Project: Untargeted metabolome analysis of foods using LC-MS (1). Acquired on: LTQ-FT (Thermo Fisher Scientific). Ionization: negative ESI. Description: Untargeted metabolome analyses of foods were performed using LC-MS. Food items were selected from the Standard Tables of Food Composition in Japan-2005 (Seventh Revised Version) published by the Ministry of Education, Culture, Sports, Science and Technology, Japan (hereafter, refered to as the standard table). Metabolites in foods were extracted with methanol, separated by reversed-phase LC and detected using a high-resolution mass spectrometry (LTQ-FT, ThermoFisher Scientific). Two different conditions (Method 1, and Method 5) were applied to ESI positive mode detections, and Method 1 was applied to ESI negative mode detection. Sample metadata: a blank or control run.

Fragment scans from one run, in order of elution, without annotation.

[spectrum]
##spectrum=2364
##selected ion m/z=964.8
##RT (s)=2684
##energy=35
#Ion m/z,RelativeIntensity
477.0,9.5
814.9,18.1
902.7,28.0
937.4,100.0
941.0,6.2
946.2,29.0

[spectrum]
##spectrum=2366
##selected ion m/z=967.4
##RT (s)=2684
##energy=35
#Ion m/z,RelativeIntensity
302.1,36.1
623.1,69.4
887.0,17.1
910.7,20.3
920.6,93.1
950.8,100.0

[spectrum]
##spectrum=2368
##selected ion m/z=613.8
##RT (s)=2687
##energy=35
#Ion m/z,RelativeIntensity
283.2,48.2
479.3,70.1
482.5,26.3
493.7,11.6
521.2,14.8
523.3,86.3
532.2,26.6
545.1,28.3
549.8,12.8
556.1,18.2
566.9,37.0
568.0,100.0
568.9,50.7
575.9,40.3
579.9,27.5
581.3,13.5
590.1,79.2
591.5,16.5
595.1,79.3
595.9,57.3
597.0,87.0
598.9,22.7
605.3,21.4

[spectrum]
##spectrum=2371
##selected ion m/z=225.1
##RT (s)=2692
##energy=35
#Ion m/z,RelativeIntensity
207.0,100.0
209.0,7.1

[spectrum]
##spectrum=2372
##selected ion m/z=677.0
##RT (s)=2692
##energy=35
#Ion m/z,RelativeIntensity
381.0,15.4
383.3,13.9
405.1,13.5
485.1,10.9
492.7,73.5
529.9,17.2
533.7,15.5
589.9,7.5
591.2,27.1
609.3,16.9
631.1,53.4
632.4,32.5
633.0,57.0
636.1,16.9
640.8,42.8
641.5,50.3
643.6,34.2
644.3,100.0
653.8,44.5
659.0,56.0
659.7,39.1

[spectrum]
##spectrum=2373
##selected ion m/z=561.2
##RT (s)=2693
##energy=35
#Ion m/z,RelativeIntensity
236.0,6.1
277.2,13.3
316.8,14.4
396.3,30.4
403.1,5.1
432.9,18.1
448.1,8.1
451.9,10.7
465.2,8.8
473.5,51.3
501.9,11.3
504.4,3.8
514.8,57.4
515.4,22.0
516.5,13.2
517.4,23.1
518.3,11.7
526.1,5.1
538.4,10.8
539.0,9.7
541.4,29.0
543.1,100.0
552.4,21.2

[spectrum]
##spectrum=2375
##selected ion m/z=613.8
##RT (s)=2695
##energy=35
#Ion m/z,RelativeIntensity
258.2,27.6
351.4,12.4
441.0,12.7
445.2,15.7
465.9,8.5
479.1,33.5
490.0,12.7
513.4,22.4
518.1,9.9
519.7,10.4
544.8,46.7
546.4,18.7
550.0,30.9
552.1,11.1
554.8,52.3
565.6,50.1
566.9,41.3
568.0,8.0
568.7,10.9
570.8,41.9
578.0,12.0
581.1,13.2
583.7,8.7
590.2,9.1
591.1,17.5
595.1,65.0
604.7,100.0
611.6,27.2

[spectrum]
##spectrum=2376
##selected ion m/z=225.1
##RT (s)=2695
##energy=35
#Ion m/z,RelativeIntensity
207.0,100.0
209.1,8.9

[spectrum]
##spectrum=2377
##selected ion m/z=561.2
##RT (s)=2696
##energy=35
#Ion m/z,RelativeIntensity
250.7,22.3
311.0,17.3
315.5,22.0
322.8,13.4
355.2,11.1
427.0,43.6
463.2,33.6
469.4,15.0
486.8,21.0
489.4,14.7
492.6,24.1
493.8,12.3
498.8,37.0
499.7,10.3
500.4,21.3
513.2,34.6
515.3,100.0
517.1,60.3
517.9,59.7
519.7,50.4
522.8,39.4
529.2,35.5
533.8,53.4
538.2,22.0
542.8,86.3
543.5,98.7
545.8,16.5
552.4,13.1

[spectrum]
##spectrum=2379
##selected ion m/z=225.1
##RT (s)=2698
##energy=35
#Ion m/z,RelativeIntensity
207.0,100.0
209.0,6.5

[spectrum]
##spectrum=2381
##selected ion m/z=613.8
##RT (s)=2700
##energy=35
#Ion m/z,RelativeIntensity
297.2,8.2
441.3,18.2
502.3,14.5
548.8,14.4
563.1,49.4
567.5,100.0
568.2,42.8
570.1,35.9
577.2,36.9
577.9,7.1
582.3,18.7
587.0,28.5
595.9,16.0
596.5,13.5
601.8,78.5
603.4,41.0
604.4,53.4
605.4,25.5
614.0,19.9

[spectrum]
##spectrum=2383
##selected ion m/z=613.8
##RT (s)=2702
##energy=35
#Ion m/z,RelativeIntensity
311.2,15.4
423.0,5.4
451.2,16.8
523.8,11.5
525.5,28.5
543.8,27.0
545.2,9.0
553.5,5.4
555.7,17.7
568.0,100.0
569.8,20.0
573.6,12.8
584.5,12.2
590.8,26.3
595.2,58.4
605.2,24.8

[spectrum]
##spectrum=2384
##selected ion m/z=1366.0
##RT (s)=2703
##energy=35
#Ion m/z,RelativeIntensity
1106.1,100.0

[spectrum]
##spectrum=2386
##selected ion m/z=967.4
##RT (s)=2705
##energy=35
#Ion m/z,RelativeIntensity
778.6,35.1
805.9,29.2
839.1,50.0
874.8,13.1
879.7,28.1
886.5,21.8
924.5,18.2
948.6,100.0
949.9,24.9

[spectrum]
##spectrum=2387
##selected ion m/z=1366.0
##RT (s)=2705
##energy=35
#Ion m/z,RelativeIntensity
1206.2,100.0

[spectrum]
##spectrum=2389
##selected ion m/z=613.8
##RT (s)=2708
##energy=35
#Ion m/z,RelativeIntensity
238.4,22.5
311.3,9.2
425.5,12.6
485.2,11.6
495.2,57.7
511.0,19.0
520.9,10.6
535.8,5.8
539.8,6.6
547.2,31.9
556.1,14.6
567.0,87.5
568.2,80.5
570.0,100.0
576.8,78.2
577.5,15.3
592.3,44.8
595.9,82.8
596.9,22.3
605.0,21.8

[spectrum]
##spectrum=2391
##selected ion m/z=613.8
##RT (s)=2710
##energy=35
#Ion m/z,RelativeIntensity
357.2,31.3
459.2,25.6
510.5,26.6
511.3,15.4
516.9,31.7
521.3,17.2
530.0,19.0
536.7,7.0
545.2,17.2
553.7,7.8
555.0,68.1
556.4,24.4
567.0,47.1
567.8,100.0
569.2,57.1
570.5,18.7
578.0,34.4
579.6,23.5
591.3,79.1
593.3,23.0
595.7,60.9
597.0,17.8
604.3,25.1
605.4,54.4
613.7,40.8

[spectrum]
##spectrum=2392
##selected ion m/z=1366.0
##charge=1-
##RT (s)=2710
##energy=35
#Ion m/z,RelativeIntensity
1062.9,100.0

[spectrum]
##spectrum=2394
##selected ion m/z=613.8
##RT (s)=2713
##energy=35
#Ion m/z,RelativeIntensity
313.3,60.8
338.1,52.1
426.2,15.3
445.4,32.9
452.7,21.3
469.2,8.0
499.4,14.7
500.2,6.2
517.8,22.8
521.8,31.4
533.1,15.1
539.1,26.9
545.9,14.6
546.9,28.4
552.1,20.1
560.8,33.1
567.9,95.5
569.4,38.7
577.2,21.9
581.5,23.6
582.8,21.2
585.8,19.0
595.6,100.0
596.3,6.6
613.8,21.9

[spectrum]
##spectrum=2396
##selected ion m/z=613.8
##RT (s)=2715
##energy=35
#Ion m/z,RelativeIntensity
397.8,8.3
444.2,8.5
462.2,18.3
463.8,36.4
483.1,29.2
515.0,26.0
520.0,19.9
523.0,12.4
530.1,17.8
535.4,8.5
539.7,26.3
551.0,15.4
563.0,30.1
566.7,33.6
567.8,51.5
568.6,9.2
570.8,28.5
577.0,29.5
577.6,9.1
590.9,50.0
592.0,22.4
595.5,100.0
596.8,62.7
604.9,13.9
609.9,16.8

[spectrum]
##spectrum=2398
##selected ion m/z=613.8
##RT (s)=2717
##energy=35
#Ion m/z,RelativeIntensity
423.4,12.3
454.2,37.1
497.2,7.5
517.9,8.9
531.5,33.2
540.0,26.5
546.3,9.9
551.2,6.5
560.2,26.9
566.9,86.2
567.8,91.7
570.9,31.5
577.2,32.9
595.2,45.3
595.9,38.2
604.7,29.0
613.7,100.0

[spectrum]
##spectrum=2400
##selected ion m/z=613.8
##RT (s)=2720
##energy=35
#Ion m/z,RelativeIntensity
201.9,14.8
370.4,67.4
423.1,11.9
450.0,26.3
457.9,20.8
468.1,40.8
497.0,28.2
516.8,16.7
518.0,58.9
529.0,12.9
534.7,16.7
544.9,11.2
551.9,42.3
567.2,60.8
567.8,18.4
575.3,28.0
582.0,62.5
590.2,28.0
594.9,100.0
596.1,45.4
602.8,23.3
604.5,75.7
610.0,18.5
613.9,53.7

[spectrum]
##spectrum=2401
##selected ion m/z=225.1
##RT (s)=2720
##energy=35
#Ion m/z,RelativeIntensity
207.0,100.0
209.1,4.5

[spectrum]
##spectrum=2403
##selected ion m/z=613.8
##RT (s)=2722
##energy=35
#Ion m/z,RelativeIntensity
267.1,6.5
314.2,10.2
484.3,21.5
488.0,10.5
505.4,22.6
517.0,18.3
520.9,23.1
523.1,21.5
525.4,15.6
539.3,13.9
543.9,16.6
545.1,45.9
546.3,9.8
549.0,15.2
549.7,16.6
551.0,14.1
556.1,28.9
567.1,95.7
569.5,38.2
571.0,52.8
578.4,29.0
581.9,100.0
591.8,45.2
594.9,48.8
596.0,85.6
604.2,41.2

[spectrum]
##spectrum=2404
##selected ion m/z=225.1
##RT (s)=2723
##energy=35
#Ion m/z,RelativeIntensity
207.1,100.0
209.0,9.3

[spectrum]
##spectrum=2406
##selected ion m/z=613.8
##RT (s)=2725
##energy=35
#Ion m/z,RelativeIntensity
435.2,12.4
441.1,23.1
477.0,9.5
481.7,12.5
497.1,10.6
513.9,6.2
528.8,7.6
534.3,13.4
545.1,11.5
548.9,9.1
553.6,25.3
555.0,21.1
567.5,47.5
568.2,6.7
569.2,22.0
570.8,15.5
577.0,30.5
578.4,8.6
580.6,20.1
595.6,100.0
596.8,60.3
598.7,50.0
604.2,47.5
605.5,12.5
613.8,36.7

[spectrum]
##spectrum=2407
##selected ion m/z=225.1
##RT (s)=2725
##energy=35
#Ion m/z,RelativeIntensity
207.0,100.0
209.0,6.4

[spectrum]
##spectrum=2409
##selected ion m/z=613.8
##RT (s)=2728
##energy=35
#Ion m/z,RelativeIntensity
253.2,8.3
285.3,47.2
351.9,14.9
466.7,25.3
492.7,9.4
511.0,40.0
516.8,10.0
521.1,21.6
526.9,23.6
530.1,17.3
546.8,43.8
550.4,13.3
568.0,14.5
581.5,100.0
587.2,49.7
590.3,22.3
594.8,24.7
595.9,44.8
613.8,41.3

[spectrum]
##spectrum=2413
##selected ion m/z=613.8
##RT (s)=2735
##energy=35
#Ion m/z,RelativeIntensity
461.1,25.5
520.0,15.8
521.8,67.6
523.5,9.3
528.2,32.7
540.0,24.0
541.1,85.8
545.0,66.4
551.3,46.1
553.3,28.4
567.8,100.0
578.0,17.7
582.4,61.0
595.1,59.9
595.8,11.8
604.2,40.0

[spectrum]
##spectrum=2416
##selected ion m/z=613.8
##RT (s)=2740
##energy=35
#Ion m/z,RelativeIntensity
435.3,13.3
454.4,8.1
498.4,10.9
501.9,13.3
517.0,12.1
528.0,7.5
530.8,11.2
542.3,8.1
544.9,31.2
551.0,45.3
553.5,7.0
567.2,84.0
568.2,25.0
569.0,58.4
573.3,14.8
585.7,12.4
593.9,43.2
595.2,48.1
596.1,32.1
603.0,13.8
604.4,100.0

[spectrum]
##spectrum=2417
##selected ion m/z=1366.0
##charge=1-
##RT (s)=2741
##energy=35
#Ion m/z,RelativeIntensity
1206.0,100.0
1345.7,51.6

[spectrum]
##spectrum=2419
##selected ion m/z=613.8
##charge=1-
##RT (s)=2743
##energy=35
#Ion m/z,RelativeIntensity
410.1,9.6
439.3,42.7
465.3,15.5
501.3,24.0
503.1,11.0
519.3,17.7
524.0,25.2
531.7,18.2
548.9,12.5
552.0,18.2
567.0,44.2
567.9,81.4
569.4,11.4
575.4,20.3
576.9,23.6
595.1,100.0
596.0,37.9
599.2,30.8

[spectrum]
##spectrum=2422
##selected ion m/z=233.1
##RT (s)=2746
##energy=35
#Ion m/z,RelativeIntensity
189.0,10.7
215.0,100.0
217.1,5.4
233.2,13.7

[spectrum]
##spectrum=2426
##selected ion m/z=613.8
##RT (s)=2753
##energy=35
#Ion m/z,RelativeIntensity
199.2,26.0
476.8,80.9
491.0,19.5
496.2,21.7
498.1,58.9
500.0,34.2
507.0,14.9
521.5,52.9
523.3,19.6
536.6,22.6
542.0,12.2
550.3,58.3
555.6,20.5
567.5,46.4
568.6,34.1
569.7,43.9
577.9,15.8
580.4,10.6
584.9,68.0
591.1,16.7
595.2,72.7
596.1,100.0
596.9,41.3

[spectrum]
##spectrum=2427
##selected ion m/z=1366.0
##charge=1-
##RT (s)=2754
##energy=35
#Ion m/z,RelativeIntensity
1206.1,100.0

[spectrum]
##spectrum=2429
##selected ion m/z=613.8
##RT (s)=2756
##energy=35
#Ion m/z,RelativeIntensity
204.2,46.8
347.2,24.7
419.1,35.4
449.1,19.2
453.0,29.2
495.1,25.4
550.9,23.5
559.2,29.5
567.3,97.5
570.2,26.2
595.2,100.0
596.1,85.2

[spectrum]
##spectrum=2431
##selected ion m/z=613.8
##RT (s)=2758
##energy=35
#Ion m/z,RelativeIntensity
338.2,3.5
463.1,18.2
470.2,6.2
479.9,9.2
529.6,30.1
551.7,8.5
567.0,42.0
567.8,100.0
569.3,9.3
592.4,41.8
595.1,36.0
596.0,62.8
604.3,15.2
613.7,8.7

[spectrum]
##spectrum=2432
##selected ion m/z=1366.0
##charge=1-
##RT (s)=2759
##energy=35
#Ion m/z,RelativeIntensity
1206.3,100.0

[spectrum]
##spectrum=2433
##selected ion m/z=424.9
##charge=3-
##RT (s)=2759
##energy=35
#Ion m/z,RelativeIntensity
165.2,9.8
207.2,20.2
211.1,12.2
221.0,6.9
328.9,6.9
335.8,8.0
341.1,29.7
350.8,11.8
357.1,21.0
361.9,24.5
363.5,35.7
378.1,37.7
379.3,100.0
381.2,32.3
387.1,42.2
388.7,27.9
403.2,10.2
406.9,36.0
415.7,17.8

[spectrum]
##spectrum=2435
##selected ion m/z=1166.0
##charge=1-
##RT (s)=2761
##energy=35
#Ion m/z,RelativeIntensity
603.8,7.6
830.4,11.9
1006.3,100.0
1077.2,4.7
1121.7,3.2
1127.6,6.1
1129.9,7.8
1147.4,23.1
1157.5,6.9

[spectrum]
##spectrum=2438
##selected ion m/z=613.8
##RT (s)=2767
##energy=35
#Ion m/z,RelativeIntensity
311.3,37.2
325.3,26.6
478.0,22.2
490.8,35.7
524.6,16.8
525.7,27.4
551.0,36.7
552.1,29.3
555.0,96.5
557.1,20.8
559.1,31.0
562.3,51.7
565.8,90.3
567.4,100.0
568.7,30.1
577.4,15.8
581.7,72.9
585.0,34.0
585.9,26.0
587.9,69.0
596.0,79.4
604.6,97.6
612.2,15.5

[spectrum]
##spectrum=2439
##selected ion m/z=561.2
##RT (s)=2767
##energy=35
#Ion m/z,RelativeIntensity
192.8,19.7
313.2,7.2
329.3,7.4
442.9,5.2
448.2,4.6
465.5,18.9
469.2,5.1
480.1,4.6
496.8,25.8
501.2,23.2
508.0,19.5
514.8,72.5
516.4,30.8
517.3,5.6
518.4,5.1
528.3,29.9
533.1,13.2
538.9,100.0
543.0,40.8
543.8,11.0
544.7,8.3
552.0,5.6
552.9,11.2

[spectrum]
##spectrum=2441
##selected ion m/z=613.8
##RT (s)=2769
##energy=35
#Ion m/z,RelativeIntensity
311.1,10.7
357.1,19.3
370.4,15.9
390.8,28.6
455.5,20.0
515.9,29.5
517.4,28.0
523.7,16.6
528.0,34.1
558.8,65.0
567.2,94.6
568.0,11.4
569.1,47.3
570.0,9.6
572.5,35.3
577.4,12.6
578.0,21.2
594.8,100.0
595.8,66.1
600.6,52.0
604.5,8.9
605.3,11.9

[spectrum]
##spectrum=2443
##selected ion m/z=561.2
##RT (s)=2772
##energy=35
#Ion m/z,RelativeIntensity
342.9,4.5
356.3,9.6
379.0,5.6
399.5,4.9
403.3,11.4
409.8,5.6
426.9,7.3
453.3,3.2
461.3,3.2
465.1,6.3
466.8,11.0
481.8,8.9
492.7,4.4
497.1,10.6
498.6,4.3
499.9,26.2
501.3,5.1
507.0,3.8
515.2,10.2
517.9,9.2
524.5,4.5
538.0,5.6
542.8,100.0
551.6,5.6
552.3,9.0

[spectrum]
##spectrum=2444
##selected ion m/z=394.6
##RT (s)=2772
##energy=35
#Ion m/z,RelativeIntensity
154.9,16.4
237.5,37.7
245.1,19.7
246.1,13.2
279.9,43.0
291.7,23.9
294.0,28.8
302.1,22.4
303.0,10.5
307.6,11.6
311.1,10.1
315.5,11.4
337.1,36.7
348.3,100.0
349.3,82.6
350.3,42.5
351.1,37.0
359.1,18.4
366.0,10.9
376.2,94.5
376.9,21.1
377.9,13.0

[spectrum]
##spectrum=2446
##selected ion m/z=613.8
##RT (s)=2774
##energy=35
#Ion m/z,RelativeIntensity
434.9,31.4
517.3,9.5
522.4,8.0
524.2,17.7
526.0,43.3
529.4,14.8
545.1,13.3
545.8,16.5
549.0,38.3
551.4,14.8
552.1,37.1
558.6,17.1
567.1,50.7
568.0,100.0
569.4,38.5
570.1,33.9
576.3,12.9
578.4,5.5
581.3,13.5
581.9,51.1
590.0,18.0
593.0,46.7
595.3,44.1
596.0,30.6
604.7,61.6

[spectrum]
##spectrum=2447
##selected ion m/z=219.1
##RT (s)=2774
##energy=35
#Ion m/z,RelativeIntensity
174.9,7.4
201.1,100.0

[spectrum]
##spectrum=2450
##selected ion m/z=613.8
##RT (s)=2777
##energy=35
#Ion m/z,RelativeIntensity
391.3,13.5
395.0,8.5
441.0,18.6
499.7,8.0
521.0,3.8
525.8,46.7
529.1,11.6
539.5,24.0
540.1,11.4
548.7,7.1
550.8,55.8
552.8,25.0
555.9,21.0
567.3,7.6
568.0,17.4
569.2,9.9
576.4,9.5
595.1,37.3
596.1,100.0
599.3,18.7
604.1,12.5

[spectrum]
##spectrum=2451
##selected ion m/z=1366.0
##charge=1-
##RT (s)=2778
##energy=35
#Ion m/z,RelativeIntensity
1278.7,100.0

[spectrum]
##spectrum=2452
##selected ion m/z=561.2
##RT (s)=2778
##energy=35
#Ion m/z,RelativeIntensity
210.4,10.9
368.9,10.4
376.9,15.6
382.0,11.7
394.5,26.3
413.4,17.2
461.1,8.6
479.4,14.3
487.9,11.1
499.2,36.8
502.4,22.9
512.9,13.3
514.9,100.0
517.4,7.7
522.9,44.5
542.4,50.7
543.1,66.7
544.8,15.1
561.1,10.1

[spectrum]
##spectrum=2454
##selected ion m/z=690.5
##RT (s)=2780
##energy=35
#Ion m/z,RelativeIntensity
418.1,50.3
470.8,27.2
620.5,21.3
627.8,41.1
632.7,57.9
637.9,65.2
643.4,53.9
644.1,100.0
644.9,22.3
645.8,19.3
646.9,55.9
671.0,22.2
671.9,97.0
682.4,43.0
683.9,84.7
690.6,64.0
